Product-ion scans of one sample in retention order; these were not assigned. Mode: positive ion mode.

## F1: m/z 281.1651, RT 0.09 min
121.0238 <4>  122.0283 <4>  123.0303 <3>  149.0180 <54>  150.0215 <80>  151.0237 <100>  205.0804 <4>  206.0833 <8>  207.0847 <19>

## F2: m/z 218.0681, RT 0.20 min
54.9861 <4>  98.9725 <100>  139.9970 <24>  158.0071 <37>  158.9908 <14>  159.0269 <13>  183.0968 <5>  200.0156 <5>  200.0518 <8>  201.1049 <7>

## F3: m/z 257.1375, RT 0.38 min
131.0799 <14>  140.0676 <4>  140.1082 <7>  164.0794 <6>  173.1274 <45>  174.9936 <6>  175.0325 <100>  212.9692 <5>  215.1408 <8>  240.1502 <10>

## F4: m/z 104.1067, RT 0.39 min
58.0659 <25>  59.0733 <2>  60.0814 <33>  64.0158 <1>  104.1048 <100>

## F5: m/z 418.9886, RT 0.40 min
104.9925 <32>  140.1028 <9>  172.9796 <19>  186.9944 <83>  254.9841 <74>  255.0628 <9>  268.9984 <100>  301.1469 <7>  337.1363 <6>  418.9869 <82>

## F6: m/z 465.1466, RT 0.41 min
104.9919 <5>  186.9943 <16>  301.1412 <100>  465.1473 <16>

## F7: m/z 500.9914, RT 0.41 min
104.9927 <8>  172.9800 <8>  186.9948 <35>  254.9845 <29>  268.9963 <68>  301.1431 <10>  350.9985 <9>  418.9869 <41>  433.0073 <22>  500.9935 <100>

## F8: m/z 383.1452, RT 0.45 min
301.1410 <100>  383.1439 <11>

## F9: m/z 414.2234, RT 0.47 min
88.1120 <4>  102.1287 <2>  301.1408 <100>  379.1762 <2>  397.2800 <7>  414.2230 <10>

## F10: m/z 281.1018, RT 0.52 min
119.0517 <4>  121.0263 <3>  122.0306 <3>  149.0240 <65>  150.0261 <79>  151.0282 <100>  205.0877 <5>  206.0876 <7>  207.0926 <22>  281.1048 <13>

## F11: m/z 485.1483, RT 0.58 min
71.0615 <29>  99.0598 <2>  99.0913 <5>  124.9900 <5>  185.0118 <6>  245.0455 <4>  298.9898 <2>  365.0889 <5>  425.1308 <27>  485.1482 <100>

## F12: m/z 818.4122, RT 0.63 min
119.0852 <8>  281.1368 <4>  387.1814 <29>  404.2056 <18>  415.2110 <100>  432.2364 <61>  818.4097 <44>

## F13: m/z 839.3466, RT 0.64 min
425.1351 <30>  453.1646 <100>  839.3423 <29>

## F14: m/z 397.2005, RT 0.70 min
103.0490 <5>  119.0859 <29>  135.0892 <2>  256.9610 <11>  263.1301 <9>  292.9667 <9>  336.9686 <3>  338.9639 <3>  379.2995 <27>  397.1954 <100>

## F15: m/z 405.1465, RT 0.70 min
105.0695 <20>  106.0742 <10>  121.0647 <12>  122.0692 <8>  267.1252 <3>  268.1250 <7>  370.1697 <3>  387.1750 <3>  388.1854 <100>  405.1433 <9>

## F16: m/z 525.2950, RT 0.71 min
110.0632 <2>  111.0908 <67>  139.1217 <2>  279.1696 <2>  301.1436 <14>  358.9272 <3>  402.9365 <5>  415.2192 <16>  417.8515 <3>  525.2916 <100>

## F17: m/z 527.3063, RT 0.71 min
112.0948 <85>  113.0700 <54>  113.0762 <70>  113.1111 <100>  135.0818 <47>  141.1047 <80>  407.3030 <61>  445.8366 <64>  464.8720 <87>  508.9442 <68>

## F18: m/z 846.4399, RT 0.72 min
119.0841 <7>  281.1368 <3>  415.2101 <100>  432.2402 <42>  846.4468 <36>

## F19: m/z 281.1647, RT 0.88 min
121.0305 <4>  122.0318 <4>  149.0225 <53>  150.0264 <75>  151.0270 <100>  205.0846 <6>  206.0908 <8>  207.0904 <18>  281.1665 <34>

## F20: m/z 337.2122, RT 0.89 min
59.0624 <100>  201.0488 <3>  216.9516 <2>  279.0904 <5>  337.2148 <65>

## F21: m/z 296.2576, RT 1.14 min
121.0276 <3>  149.0228 <100>  205.0858 <16>  279.1591 <24>  296.2556 <12>

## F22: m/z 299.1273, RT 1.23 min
59.0622 <10>  96.9510 <12>  130.9389 <75>  151.0273 <8>  153.0156 <10>  187.0001 <100>  216.9503 <9>  243.0681 <35>  257.9641 <6>  299.1304 <84>

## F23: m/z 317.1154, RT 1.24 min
98.9751 <11>  214.9530 <4>  230.2468 <4>  234.8856 <4>  256.2639 <11>  256.8771 <4>  256.9640 <75>  257.9651 <7>  282.2566 <4>  317.1154 <100>

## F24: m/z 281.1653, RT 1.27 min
121.0266 <4>  122.0320 <4>  123.0335 <4>  149.0228 <57>  150.0265 <76>  151.0281 <100>  205.0865 <3>  206.0880 <7>  207.0912 <20>  281.1657 <27>

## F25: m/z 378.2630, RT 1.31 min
100.1089 <50>  100.1144 <26>  217.0484 <26>  255.9706 <29>  256.9693 <75>  257.9631 <55>  257.9757 <19>  262.0514 <15>  361.3223 <20>  378.2673 <100>

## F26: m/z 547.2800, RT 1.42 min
59.0622 <10>  119.0851 <1>  133.0858 <1>  248.2061 <1>  292.2336 <2>  336.2633 <1>  403.2325 <2>  404.2296 <2>  530.3800 <15>  547.2816 <100>

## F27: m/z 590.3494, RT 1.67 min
88.1123 <22>  247.2007 <1>  427.3128 <2>  447.2723 <2>  473.2594 <1>  503.2322 <1>  532.3290 <1>  555.3774 <1>  573.3993 <8>  590.3510 <100>

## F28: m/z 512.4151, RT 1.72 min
124.9970 <3>  133.0842 <4>  184.0728 <100>  185.0759 <45>  186.0763 <27>  327.2011 <17>  327.2898 <11>  494.3512 <12>  495.2511 <4>  495.3890 <21>

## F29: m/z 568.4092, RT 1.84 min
184.0726 <24>  492.3469 <3>  510.3550 <100>  568.4094 <17>

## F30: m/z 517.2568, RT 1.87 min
105.0681 <12>  119.0863 <69>  133.0604 <10>  301.1540 <12>  307.1153 <12>  334.2878 <17>  397.1624 <25>  397.2018 <22>  457.2950 <19>  458.2937 <100>

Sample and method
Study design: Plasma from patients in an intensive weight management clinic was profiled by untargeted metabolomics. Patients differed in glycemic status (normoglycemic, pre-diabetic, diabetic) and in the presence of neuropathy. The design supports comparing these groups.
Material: lipid standards
Run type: standard
Method: reversed-phase LC-MS QTOF positive mode
Study: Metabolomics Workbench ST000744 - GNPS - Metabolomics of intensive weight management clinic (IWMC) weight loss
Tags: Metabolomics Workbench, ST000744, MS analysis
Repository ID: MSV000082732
